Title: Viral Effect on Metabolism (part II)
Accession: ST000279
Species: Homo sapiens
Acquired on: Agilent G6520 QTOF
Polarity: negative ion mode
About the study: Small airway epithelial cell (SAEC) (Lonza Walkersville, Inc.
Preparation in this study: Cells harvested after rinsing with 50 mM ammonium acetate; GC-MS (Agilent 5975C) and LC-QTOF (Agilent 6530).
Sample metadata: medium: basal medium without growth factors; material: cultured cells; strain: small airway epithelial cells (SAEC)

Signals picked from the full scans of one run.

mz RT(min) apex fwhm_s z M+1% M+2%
312.901 25.67 1.0e3 20 - - -
473.277 25.67 9.5e2 24 - - -
337.235 25.72 1.0e3 26 - - -
417.265 25.72 8.0e2 11 - - -
430.837 25.73 9.7e2 8 - - -
413.873 25.73 7.8e2 25 - - -
449.289 25.75 1.5e3 59 - - -
311.902 25.75 1.4e3 124 - - -
500.841 25.75 9.2e2 34 1 48 -
325.024 25.75 9.0e2 23 - - -
167.023 25.78 8.7e2 6 - - -
448.263 25.78 7.5e2 8 - - -
198.954 25.82 1.3e3 16 - - -
457.832 25.82 8.8e2 43 - - -
202.056 25.83 8.1e2 10 - - -
276.220 25.83 8.0e2 15 - - -
353.857 25.83 7.8e2 76 - - -
275.106 25.85 1.1e3 42 - - -
448.985 25.85 9.7e2 87 - - -
448.268 25.85 7.7e2 21 - - -
209.069 25.87 1.6e3 50 - - -
254.905 25.87 1.4e3 76 - - -
536.807 25.87 1.1e3 100 - - -
432.268 25.87 1.1e3 21 - - -
176.974 25.87 9.0e2 7 - - -
366.887 25.87 8.0e2 19 - - -
272.937 25.87 7.8e2 10 - - -
519.850 25.87 7.8e2 20 - - -
270.932 25.88 9.7e2 12 - - -
337.231 25.88 7.7e2 5 - - -
286.047 25.92 7.5e2 34 - - -
255.023 25.93 1.1e3 50 - - -
337.237 25.95 9.1e2 7 - - -
415.872 25.97 8.9e2 86 - - -
517.850 25.97 8.6e2 45 - - -
132.996 25.98 1.1e3 125 - - -
254.954 25.98 9.6e2 10 - - -
235.182 25.98 8.6e2 33 - - -
275.108 26.00 9.0e2 12 - - -
374.854 26.00 8.6e2 27 - - -
